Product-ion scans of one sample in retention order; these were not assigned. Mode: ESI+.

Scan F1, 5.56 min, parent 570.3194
137.028 Th, 6
162.112 Th, 100
202.084 Th, 15
305.035 Th, 7
313.150 Th, 27

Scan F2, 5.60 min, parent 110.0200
67.055 Th, 8
72.937 Th, 2
77.999 Th, 16
81.070 Th, 2
86.006 Th, 2
87.004 Th, 100
88.004 Th, 6
90.948 Th, 2
96.009 Th, 7

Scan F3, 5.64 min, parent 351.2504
81.070 Th, 9
93.070 Th, 6
95.085 Th, 6
115.033 Th, 9
138.091 Th, 5
237.161 Th, 6
269.244 Th, 5
351.251 Th, 100

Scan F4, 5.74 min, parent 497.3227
71.086 Th, 1
95.085 Th, 2
226.068 Th, 2
273.790 Th, 2
329.207 Th, 3
479.319 Th, 3
497.322 Th, 100

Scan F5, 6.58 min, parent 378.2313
145.101 Th, 2
243.091 Th, 15
261.101 Th, 7
319.195 Th, 43
337.164 Th, 4
337.205 Th, 100
338.209 Th, 12
355.215 Th, 41

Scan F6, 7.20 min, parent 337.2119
81.070 Th, 75
83.086 Th, 70
95.085 Th, 100
104.087 Th, 40
265.714 Th, 45

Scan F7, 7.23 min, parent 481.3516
115.037 Th, 23
134.039 Th, 2
311.004 Th, 2
405.980 Th, 3
481.351 Th, 100

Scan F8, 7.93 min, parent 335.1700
64.984 Th, 4
72.937 Th, 4
76.009 Th, 3
78.974 Th, 3
90.947 Th, 5
116.138 Th, 4
128.022 Th, 3
167.888 Th, 3
186.955 Th, 5
215.052 Th, 4
326.310 Th, 4
331.134 Th, 6
333.149 Th, 34
335.167 Th, 100

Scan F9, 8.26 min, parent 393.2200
72.938 Th, 3
307.135 Th, 16
309.151 Th, 29
311.166 Th, 20
325.146 Th, 3
327.162 Th, 16
329.177 Th, 100
330.180 Th, 7
347.188 Th, 36
352.195 Th, 6

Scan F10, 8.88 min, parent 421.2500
73.913 Th, 2
95.873 Th, 2
192.996 Th, 2
197.952 Th, 3
264.795 Th, 2
335.167 Th, 20
337.182 Th, 23
339.198 Th, 25
353.174 Th, 3
355.194 Th, 12
357.209 Th, 100
358.213 Th, 10
375.219 Th, 32
380.228 Th, 3

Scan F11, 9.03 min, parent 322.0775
126.108 Th, 2
267.226 Th, 2
281.051 Th, 14
283.030 Th, 13
299.061 Th, 100
300.062 Th, 10
319.238 Th, 2

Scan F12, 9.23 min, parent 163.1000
71.930 Th, 4
72.937 Th, 33
90.948 Th, 10
113.964 Th, 100
115.943 Th, 3
131.974 Th, 35
133.953 Th, 4
163.098 Th, 31

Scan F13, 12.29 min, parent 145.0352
62.929 Th, 6
78.997 Th, 2
84.960 Th, 22
97.008 Th, 8
102.970 Th, 3
103.956 Th, 3
104.009 Th, 3
121.966 Th, 32
122.019 Th, 100
145.035 Th, 2

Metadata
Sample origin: Mus musculus
Instrument: Q Exactive
Preparation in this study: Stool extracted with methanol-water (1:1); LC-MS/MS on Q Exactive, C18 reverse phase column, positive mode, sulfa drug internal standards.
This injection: strain: C57BL/6N; latitude and longitude as deposited: 42.06 N, 87.67 W; method: C18 reverse phase, positive mode, Q Exactive; time: surgery; treatment: BBS (control); sleep: ad libitum; extract: methanol-water (1:1); material: stool
Title: ONR Primary - Stool
Keywords: sleep, GNPS, ONR, Stool, Metabolomics
MassIVE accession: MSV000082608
